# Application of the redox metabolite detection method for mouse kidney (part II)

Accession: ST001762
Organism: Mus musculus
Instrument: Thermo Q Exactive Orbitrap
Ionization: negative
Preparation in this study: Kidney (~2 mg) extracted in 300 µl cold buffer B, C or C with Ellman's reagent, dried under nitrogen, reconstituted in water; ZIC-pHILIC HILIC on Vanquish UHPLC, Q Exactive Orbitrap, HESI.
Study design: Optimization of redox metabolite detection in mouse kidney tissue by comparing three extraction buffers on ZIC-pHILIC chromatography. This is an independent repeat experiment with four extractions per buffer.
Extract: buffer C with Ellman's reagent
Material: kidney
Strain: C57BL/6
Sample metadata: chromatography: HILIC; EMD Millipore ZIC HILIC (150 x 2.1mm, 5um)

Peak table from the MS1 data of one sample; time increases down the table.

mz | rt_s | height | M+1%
407.404 | 525 | 9.7e4 | -
411.062 | 525 | 9.0e4 | -
305.064 | 525 | 8.8e4 | -
360.123 | 525 | 8.2e4 | -
273.092 | 525 | 8.2e4 | -
399.095 | 525 | 8.1e4 | -
318.131 | 526 | 3.8e5 | -
406.737 | 526 | 3.4e5 | -
149.046 | 526 | 2.9e5 | -
167.045 | 526 | 2.6e5 | -
458.902 | 526 | 2.2e5 | -
103.999 | 526 | 2.1e5 | -
95.014 | 526 | 2.0e5 | -
346.090 | 526 | 1.8e5 | -
316.017 | 526 | 1.4e5 | -
293.051 | 526 | 1.1e5 | -
460.900 | 526 | 1.1e5 | -
123.061 | 526 | 1.1e5 | -
263.002 | 526 | 9.6e4 | -
223.028 | 526 | 8.0e4 | -
321.046 | 527 | 2.1e5 | -
310.724 | 527 | 9.4e4 | -
161.046 | 528 | 1.1e6 | -
143.035 | 528 | 9.4e5 | -
331.555 | 528 | 8.0e5 | -
362.078 | 528 | 5.8e5 | -
117.019 | 528 | 5.6e5 | -
365.053 | 528 | 4.1e5 | -
288.120 | 528 | 2.4e5 | -
311.062 | 528 | 1.7e5 | -
332.057 | 528 | 1.5e5 | -
615.183 | 528 | 1.3e5 | 10
386.159 | 528 | 1.1e5 | -
224.065 | 528 | 9.3e4 | -
335.064 | 528 | 9.0e4 | -
349.059 | 529 | 1.1e6 | 14
375.038 | 529 | 1.0e6 | 9
339.057 | 529 | 6.2e5 | 14
261.149 | 529 | 4.5e5 | -
328.077 | 529 | 3.5e5 | -
227.992 | 529 | 2.9e5 | -
114.028 | 529 | 1.8e5 | -
395.968 | 529 | 1.7e5 | -
366.068 | 529 | 1.7e5 | -
407.071 | 529 | 1.7e5 | 77
229.988 | 529 | 1.6e5 | -
391.033 | 529 | 1.3e5 | -
283.114 | 529 | 1.3e5 | -
319.048 | 529 | 1.0e5 | -
105.936 | 529 | 9.5e4 | -
275.125 | 529 | 8.2e4 | -
560.019 | 529 | 8.2e4 | -
409.043 | 529 | 8.1e4 | -
374.053 | 529 | 7.9e4 | -
279.233 | 529 | 7.8e4 | -
310.126 | 530 | 1.1e6 | 17
165.019 | 530 | 8.2e5 | -
155.066 | 530 | 3.3e5 | -
163.073 | 530 | 2.8e5 | -
72.993 | 530 | 2.4e5 | -
366.040 | 530 | 1.2e5 | -
411.165 | 530 | 1.1e5 | -
357.142 | 530 | 1.1e5 | -
263.070 | 530 | 1.0e5 | -
356.112 | 530 | 1.0e5 | -
257.114 | 530 | 9.0e4 | -
357.027 | 530 | 8.5e4 | -
392.065 | 530 | 8.5e4 | -
392.052 | 530 | 7.9e4 | -
192.988 | 532 | 3.4e5 | -
78.959 | 532 | 1.5e5 | -
342.133 | 532 | 9.7e4 | -
339.200 | 532 | 9.3e4 | -
328.117 | 533 | 7.5e5 | -
228.081 | 533 | 5.5e5 | -
304.079 | 533 | 2.6e5 | -
372.135 | 533 | 1.5e5 | -
229.959 | 533 | 1.3e5 | -
130.051 | 535 | 9.7e5 | -
175.037 | 535 | 6.6e5 | -
865.266 | 535 | 5.0e5 | -
218.031 | 535 | 3.3e5 | -
278.998 | 535 | 3.2e5 | -
388.169 | 535 | 2.4e5 | -
333.077 | 535 | 2.3e5 | -
302.101 | 535 | 1.7e5 | -
447.138 | 535 | 1.7e5 | -
292.072 | 535 | 1.7e5 | -
253.217 | 535 | 1.6e5 | -
143.108 | 536 | 1.1e6 | -
436.159 | 536 | 8.8e5 | 25
83.014 | 536 | 6.1e5 | -
430.112 | 536 | 6.1e5 | -
174.998 | 536 | 6.0e5 | -
78.959 | 536 | 5.2e5 | -
316.117 | 536 | 4.7e5 | 5
349.042 | 536 | 4.6e5 | -
249.149 | 536 | 3.5e5 | -
116.983 | 536 | 3.4e5 | -
304.071 | 536 | 3.4e5 | -
630.144 | 536 | 2.8e5 | -
386.122 | 536 | 2.7e5 | -
448.123 | 536 | 2.1e5 | 11
429.113 | 536 | 2.0e5 | -
245.114 | 537 | 1.0e6 | 4
690.237 | 537 | 8.2e4 | -
434.133 | 538 | 9.5e5 | -
189.004 | 538 | 8.0e5 | -
125.001 | 538 | 6.7e5 | -
431.120 | 538 | 4.7e5 | -
368.038 | 538 | 3.8e5 | -
253.002 | 538 | 3.1e5 | -
575.200 | 538 | 3.1e5 | -
442.125 | 538 | 2.5e5 | -
329.120 | 538 | 2.3e5 | -
288.917 | 538 | 2.2e5 | -
588.175 | 538 | 2.1e5 | -
428.110 | 539 | 9.3e5 | -
84.009 | 539 | 5.3e5 | -
389.014 | 540 | 8.9e4 | -
383.116 | 540 | 8.1e4 | -
175.086 | 541 | 1.1e6 | -
346.128 | 541 | 5.0e5 | -
86.001 | 541 | 4.4e5 | -
230.020 | 541 | 3.8e5 | -
513.198 | 541 | 2.9e5 | -
346.078 | 542 | 5.4e5 | -
318.115 | 542 | 1.5e5 | -
521.079 | 542 | 8.7e4 | -
689.235 | 542 | 3.7e5 | -
682.161 | 542 | 3.3e5 | 22
241.072 | 544 | 6.8e5 | -
610.167 | 544 | 6.3e5 | -
404.114 | 544 | 5.9e5 | -
631.142 | 544 | 5.8e5 | -
383.106 | 544 | 5.6e5 | -
544.069 | 544 | 4.7e5 | -
303.039 | 544 | 4.3e5 | -
300.085 | 544 | 3.2e5 | -
324.017 | 544 | 3.0e5 | -
351.034 | 545 | 2.6e5 | -
525.095 | 545 | 1.2e5 | -
638.215 | 545 | 9.6e4 | -
506.124 | 545 | 1.0e6 | 6
353.096 | 545 | 6.3e5 | -
604.163 | 545 | 5.2e5 | -
538.082 | 545 | 5.0e5 | -
249.150 | 545 | 4.5e5 | -
302.136 | 545 | 4.2e5 | -
493.053 | 545 | 3.7e5 | -
394.965 | 546 | 6.1e5 | 14
211.001 | 546 | 6.7e5 | -
102.020 | 546 | 4.6e5 | -
346.084 | 548 | 1.1e5 | -
73.029 | 548 | 1.0e6 | -
220.179 | 548 | 6.4e5 | -
303.047 | 548 | 4.6e5 | -
596.086 | 548 | 4.4e5 | 18
316.035 | 548 | 4.0e5 | -
231.099 | 548 | 4.0e5 | -
288.918 | 548 | 2.9e5 | -
299.032 | 548 | 2.7e5 | -
351.039 | 549 | 2.1e5 | -
79.957 | 549 | 1.1e6 | -
678.139 | 550 | 1.5e5 | -
339.057 | 551 | 3.8e5 | -
233.155 | 551 | 3.4e5 | -
311.169 | 551 | 2.7e5 | -
624.068 | 552 | 2.3e5 | -
499.051 | 552 | 1.1e6 | 8
374.042 | 552 | 7.1e5 | -
457.090 | 552 | 5.0e5 | -
393.048 | 552 | 3.2e5 | -
458.081 | 552 | 2.6e5 | -
253.002 | 553 | 3.7e5 | -
126.012 | 554 | 1.1e6 | -
125.005 | 554 | 8.4e5 | -
201.021 | 554 | 5.6e5 | -
386.066 | 554 | 3.6e5 | -
391.033 | 554 | 2.9e5 | -
305.051 | 554 | 2.3e5 | -
165.019 | 555 | 8.6e5 | -
682.131 | 555 | 2.5e5 | -
235.170 | 555 | 2.3e5 | -
550.068 | 555 | 1.8e5 | -
127.051 | 557 | 8.8e5 | -
115.076 | 557 | 5.0e5 | -
361.047 | 557 | 4.7e5 | -
963.154 | 557 | 4.4e5 | -
135.971 | 557 | 4.4e5 | -
299.100 | 557 | 2.7e5 | -
273.092 | 557 | 2.5e5 | -
269.523 | 557 | 2.4e5 | -
425.054 | 557 | 1.5e5 | -
182.009 | 558 | 9.2e5 | -
161.046 | 558 | 7.0e5 | -
76.970 | 558 | 5.8e5 | -
73.568 | 558 | 4.0e5 | -
349.042 | 558 | 3.9e5 | -
227.201 | 558 | 2.9e5 | -
